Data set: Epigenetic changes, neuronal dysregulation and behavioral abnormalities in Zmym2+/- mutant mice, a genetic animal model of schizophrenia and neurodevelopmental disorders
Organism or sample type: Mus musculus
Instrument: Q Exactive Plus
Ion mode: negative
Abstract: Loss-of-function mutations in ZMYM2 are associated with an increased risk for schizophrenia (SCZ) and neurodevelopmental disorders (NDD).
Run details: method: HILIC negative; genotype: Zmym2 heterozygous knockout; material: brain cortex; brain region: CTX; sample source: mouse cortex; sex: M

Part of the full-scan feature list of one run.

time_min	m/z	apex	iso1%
10.73	73.030	2.2e5	-
10.73	130.087	1.5e5	-
10.74	156.944	1.4e6	-
10.74	136.937	2.8e5	-
10.76	96.970	2.0e5	-
10.77	172.951	1.8e5	-
10.78	136.937	2.7e5	-
10.78	172.951	1.7e5	-
10.80	94.981	1.6e6	-
10.81	130.087	1.6e5	11
10.83	96.970	2.4e5	-
10.84	76.970	1.4e6	-
10.84	89.024	1.3e6	-
10.84	73.030	2.1e5	-
10.85	76.970	1.4e6	-
10.85	136.937	2.6e5	-
10.86	78.959	2.5e5	-
10.87	89.024	1.3e6	-
10.88	136.937	3.0e5	-
10.88	172.951	1.7e5	-
10.89	78.959	2.6e5	-
10.89	96.970	2.1e5	-
10.89	174.947	1.3e5	-
10.90	76.970	1.5e6	-
10.90	94.981	1.5e6	-
10.90	78.959	2.6e5	-
10.90	172.966	2.1e5	-
10.90	172.952	1.8e5	-
10.91	130.087	1.9e5	-
10.92	122.976	5.4e5	-
10.92	172.951	2.0e5	-
10.92	96.970	1.9e5	-
10.92	154.941	1.6e5	-
10.92	96.960	3.2e5	-
10.92	73.030	2.3e5	-
10.96	73.030	2.0e5	-
10.96	76.970	1.4e6	-
10.97	96.970	2.1e5	-
10.98	89.024	1.4e6	-
10.98	535.085	2.1e5	-
11.00	122.976	4.3e5	-
11.01	94.981	1.5e6	-
11.01	172.951	1.8e5	-
11.01	76.970	1.3e6	-
11.01	136.937	3.0e5	-
11.01	96.970	2.1e5	-
11.02	78.959	2.5e5	-
11.02	73.030	2.2e5	-
11.03	96.960	2.8e5	-
11.04	94.981	1.6e6	-
11.04	89.024	1.3e6	-
11.05	172.951	1.9e5	-
11.05	96.977	1.4e5	-
11.05	198.955	1.6e5	-
11.06	122.976	4.2e5	-
11.07	76.970	1.5e6	-
11.07	96.970	2.0e5	-
11.08	89.024	1.3e6	-
11.08	122.976	4.4e5	-
11.08	172.951	2.0e5	-
11.09	96.960	3.8e5	-
11.09	78.959	3.0e5	-
11.09	89.024	1.2e6	-
11.10	130.087	1.6e5	-
11.10	76.970	1.6e6	-
11.10	73.030	2.2e5	-
11.12	94.981	1.6e6	-
11.13	329.031	2.8e5	19
11.13	89.024	1.4e6	-
11.14	120.022	3.3e5	-
11.14	196.053	1.5e5	21
11.14	73.030	2.1e5	-
11.14	96.970	2.1e5	-
11.14	154.942	1.3e5	-
11.15	78.959	2.7e5	-
11.17	172.952	1.6e5	-
11.18	76.970	1.5e6	-
11.19	505.989	2.2e5	-
11.19	122.976	4.4e5	-
11.20	88.988	3.6e5	-
11.22	89.024	1.4e6	-
11.22	94.981	1.6e6	-
11.22	76.970	1.4e6	-
11.24	156.944	1.4e6	-
11.24	96.960	3.6e5	-
11.24	140.987	2.6e5	-
11.24	172.966	2.0e5	-
11.24	96.970	2.0e5	-
11.24	337.899	2.6e5	-
11.25	73.030	2.1e5	-
11.25	96.970	2.2e5	-
11.25	172.951	2.0e5	-
11.26	89.024	1.4e6	-
11.27	94.981	1.5e6	-
11.29	122.976	4.8e5	-
11.29	172.966	2.4e5	-
11.29	73.030	2.2e5	-
11.30	172.951	2.2e5	-
11.30	96.970	1.9e5	-
11.31	76.970	1.3e6	-
11.33	94.981	1.6e6	-
11.33	73.030	2.3e5	-
11.33	76.970	1.5e6	-
11.34	391.909	1.3e5	-
11.34	122.976	3.8e5	-
11.35	96.960	3.9e5	-
11.35	172.952	2.1e5	-
11.35	154.954	1.4e5	-
11.35	73.030	2.3e5	-
11.35	96.970	1.9e5	-
11.36	76.970	1.5e6	-
11.36	78.959	2.2e5	-
11.38	89.024	1.2e6	-
11.38	94.981	1.5e6	-
11.39	73.030	2.1e5	-
11.40	76.970	1.2e6	-
11.40	154.954	1.3e5	-
11.40	89.024	1.4e6	-
11.40	122.976	3.8e5	-
11.40	338.896	1.6e5	18
11.42	94.981	1.3e6	-
11.42	76.970	1.3e6	-
11.42	73.030	2.1e5	-
11.42	89.024	1.4e6	-
11.42	136.937	2.9e5	-
11.43	122.976	3.7e5	-
11.43	96.970	2.2e5	-
11.45	156.944	1.4e6	-
11.46	94.981	1.4e6	-
11.46	76.970	1.3e6	-
11.46	172.951	1.9e5	-
11.46	73.030	2.0e5	-
11.47	154.954	1.3e5	-
11.48	122.976	3.7e5	-
11.48	78.959	2.5e5	-
11.48	73.030	2.0e5	-
11.48	172.951	1.9e5	-
11.49	76.970	1.2e6	-
11.50	94.981	1.4e6	-
11.50	96.970	1.9e5	-
11.51	89.024	1.2e6	-
11.52	73.030	1.9e5	-
11.52	89.024	1.3e6	-
11.53	96.960	4.1e5	-
11.53	122.976	3.6e5	-
11.55	78.959	2.4e5	-
11.56	172.950	2.0e5	-
11.56	122.976	4.0e5	-
11.56	140.987	2.6e5	-
11.56	172.737	1.5e5	-
11.57	258.921	4.1e5	-
11.57	96.970	2.3e5	-
11.57	94.981	1.5e6	-
11.57	76.970	1.4e6	-
11.58	172.952	2.0e5	-
11.58	122.976	3.9e5	-
11.58	397.866	1.4e5	-
11.59	136.937	3.1e5	-
11.60	130.087	1.6e5	-
11.61	154.954	1.3e5	-
11.61	73.030	2.0e5	-
11.62	89.024	1.5e6	-
11.62	130.087	1.7e5	9
11.63	76.970	1.1e6	-
11.64	172.950	2.0e5	-
11.65	172.964	1.7e5	-
11.67	76.970	1.2e6	-
11.67	73.030	2.0e5	-
11.68	130.087	1.4e5	-
11.69	89.024	1.2e6	-
11.69	122.976	3.8e5	-
11.69	96.970	2.1e5	-
11.69	73.030	1.8e5	-
11.70	73.030	1.7e5	-
11.71	172.950	2.0e5	-
11.71	122.976	3.4e5	-
11.72	89.024	1.2e6	-
11.75	136.937	2.7e5	-
11.75	73.030	1.8e5	-
11.75	122.976	3.4e5	-
11.75	96.960	3.4e5	-
11.76	76.970	1.3e6	-
11.76	130.087	1.4e5	-
11.77	172.966	1.7e5	-
11.78	122.976	3.6e5	-
11.78	136.937	2.7e5	-
11.78	94.981	1.5e6	-
11.78	76.970	1.3e6	-
11.79	172.965	1.7e5	-
11.81	89.024	1.4e6	-
11.82	94.981	1.3e6	-
11.82	76.970	1.2e6	-
11.82	73.030	1.7e5	-
11.83	172.951	1.9e5	-
11.83	172.952	1.7e5	-
11.86	76.970	1.2e6	-
11.86	94.981	1.3e6	-
11.86	78.959	2.2e5	-
11.86	534.810	1.5e5	-
11.88	89.024	1.2e6	-
11.88	94.981	1.4e6	-
11.89	336.899	1.1e6	-
11.89	396.866	4.7e5	-
11.89	122.976	3.8e5	-
11.89	96.960	3.5e5	-
11.89	136.937	2.8e5	-
11.89	474.843	2.4e5	36
11.89	172.966	2.2e5	-
11.89	96.970	2.1e5	-
11.89	73.030	2.0e5	-
11.91	122.976	3.4e5	-
11.92	130.087	1.7e5	-
11.93	78.959	2.2e5	-
11.94	73.029	1.9e5	-
11.96	122.976	3.3e5	-
11.96	172.950	1.8e5	-
11.97	89.024	1.4e6	-
11.97	130.087	1.5e5	-
11.98	136.937	3.7e5	-
11.98	96.970	1.8e5	-
11.99	94.981	1.4e6	-
11.99	76.970	1.3e6	-
12.00	73.030	1.9e5	-
12.00	172.951	1.9e5	-
12.01	122.976	3.1e5	-
12.01	335.903	3.0e5	-
12.01	76.970	1.3e6	-
12.03	76.970	1.1e6	-
12.04	130.087	1.5e5	-
12.05	89.024	1.3e6	-
12.05	76.970	1.3e6	-
12.06	96.970	1.6e5	-
12.07	76.970	1.2e6	-
12.07	73.030	1.8e5	-
12.07	122.976	3.2e5	-
12.08	89.024	1.3e6	-
12.09	122.976	2.2e5	-
12.12	172.952	1.8e5	-
12.13	96.970	2.1e5	-
12.13	73.030	2.0e5	-
12.13	172.951	2.0e5	-
12.14	156.944	1.5e6	-
12.14	96.960	3.6e5	-
12.14	122.976	3.4e5	-
12.14	140.987	2.8e5	-
12.14	76.970	1.5e6	-
12.15	490.803	3.8e5	37
12.15	136.937	3.5e5	-
12.15	353.858	3.4e5	-
12.15	550.769	4.2e5	-
12.15	628.749	2.0e5	-
12.15	432.833	1.6e5	29
12.17	96.970	1.7e5	-
12.17	94.981	1.5e6	-
12.18	76.970	1.3e6	-
12.18	73.030	1.8e5	-
12.19	89.024	1.3e6	-
12.20	76.970	1.1e6	-
12.20	154.941	1.6e5	-
12.20	136.937	2.7e5	-
12.21	94.981	1.4e6	-
12.21	76.970	1.2e6	-
12.21	78.959	1.8e5	-
12.22	172.966	2.1e5	-
12.23	136.937	2.9e5	-
12.23	172.951	1.7e5	-
12.24	73.030	1.8e5	-
12.24	130.087	1.4e5	-
12.24	89.024	1.4e6	-
12.26	78.959	2.1e5	-
12.27	73.030	1.8e5	-
12.27	122.976	3.2e5	-
12.29	96.970	1.3e5	-
12.30	89.024	1.5e6	-
12.30	73.030	1.8e5	-
12.32	122.976	3.1e5	-
12.32	154.942	1.7e5	-
12.35	96.960	3.8e5	-
12.35	122.976	3.8e5	-
12.35	78.959	2.0e5	-
12.37	96.970	1.9e5	-
12.39	163.986	2.9e5	-
12.39	122.976	3.3e5	-
12.39	96.960	3.1e5	-
12.39	172.950	2.2e5	-
12.39	172.951	1.8e5	-
12.40	78.959	1.9e5	-
12.40	130.087	1.6e5	-
12.41	76.970	1.3e6	-
12.41	122.976	3.3e5	-
12.42	89.024	1.3e6	-
12.43	73.030	1.9e5	-
12.44	89.024	1.3e6	-
12.46	122.976	3.7e5	-
12.46	96.960	3.5e5	-
12.46	311.902	2.7e5	-
12.46	73.030	1.8e5	-
12.47	94.981	1.5e6	-
12.47	76.970	1.4e6	-
12.48	136.937	3.1e5	-
12.49	73.030	1.8e5	-
12.50	89.024	1.2e6	-
12.50	172.966	1.8e5	-
12.52	76.970	1.3e6	-
12.52	94.981	1.4e6	-
12.52	122.976	3.0e5	-
12.53	172.951	2.0e5	-
12.54	94.981	1.3e6	-
12.54	122.976	2.9e5	-
12.55	78.959	2.0e5	-
12.56	122.976	3.5e5	-
12.56	73.030	1.8e5	-
12.56	96.970	1.7e5	-
12.57	130.087	1.3e5	-
12.57	78.959	1.8e5	-
12.58	73.030	1.7e5	-
12.59	89.024	1.3e6	-
12.59	136.937	2.8e5	-
12.60	78.959	2.0e5	-
12.60	96.970	1.7e5	-
12.61	76.970	1.3e6	-
12.62	94.981	1.4e6	-
12.63	76.970	1.3e6	-
12.65	122.976	3.2e5	-
12.65	78.959	1.8e5	-
12.66	89.024	1.2e6	-
12.66	172.950	2.0e5	-
12.67	96.960	2.9e5	-
12.67	130.087	1.3e5	-
12.68	154.955	1.3e5	-
12.69	76.970	1.2e6	-
12.69	122.976	3.2e5	-
12.71	89.024	1.3e6	-
12.71	76.970	1.3e6	-
12.72	76.970	1.3e6	-
12.73	136.937	3.9e5	-
12.73	172.951	2.1e5	-
12.74	122.976	3.4e5	-
12.74	73.030	1.9e5	-
12.75	94.981	1.3e6	-
12.75	96.970	2.0e5	-
12.77	76.970	1.4e6	-
12.77	94.981	1.4e6	-
12.77	156.944	1.4e6	-
12.78	154.941	1.5e5	-
12.78	122.976	3.5e5	-
12.79	89.024	1.2e6	-
12.80	73.030	1.7e5	-
12.81	96.970	1.5e5	-
12.82	89.024	1.4e6	-
12.82	130.087	1.5e5	-
12.84	76.970	1.1e6	-
12.84	89.024	1.1e6	-
12.85	122.976	3.1e5	-
12.86	76.970	1.3e6	-
12.87	122.976	3.1e5	-
12.88	89.024	1.2e6	-
12.88	94.981	1.5e6	-
12.89	172.951	1.9e5	-
12.90	136.937	3.7e5	-
12.90	172.964	2.2e5	-
12.90	76.970	1.3e6	-
12.91	73.030	1.9e5	-
12.91	122.976	3.7e5	-
12.91	140.987	2.5e5	-
12.91	96.970	1.6e5	-
12.91	116.035	1.3e5	-
12.92	96.960	3.5e5	-
12.92	78.959	1.7e5	-
12.92	76.970	1.3e6	-
12.92	172.966	2.1e5	-
12.92	172.950	1.9e5	-
12.93	89.024	1.2e6	-
12.94	136.937	2.6e5	-
12.95	89.024	1.2e6	-
12.99	172.951	1.9e5	-
12.99	73.030	1.8e5	-
13.00	94.981	1.5e6	-
13.00	76.970	1.3e6	-
13.00	156.944	1.5e6	-
13.01	73.030	1.6e5	-
13.02	122.976	3.9e5	-
13.02	76.970	1.2e6	-
13.03	551.769	1.7e5	-
13.04	89.024	1.2e6	-
13.04	372.866	4.4e5	-
13.05	172.951	2.0e5	-
13.05	430.836	6.5e5	-
13.05	413.825	3.3e5	-
13.05	136.937	3.1e5	-
13.06	73.030	1.8e5	-
13.07	94.981	1.4e6	-
13.07	88.988	4.0e5	-
13.07	172.964	2.0e5	-
13.07	96.970	2.0e5	-
13.08	156.944	1.5e6	-
13.08	122.976	3.8e5	-
13.08	96.960	3.5e5	-
13.08	431.836	2.3e5	-
13.09	89.024	1.2e6	-
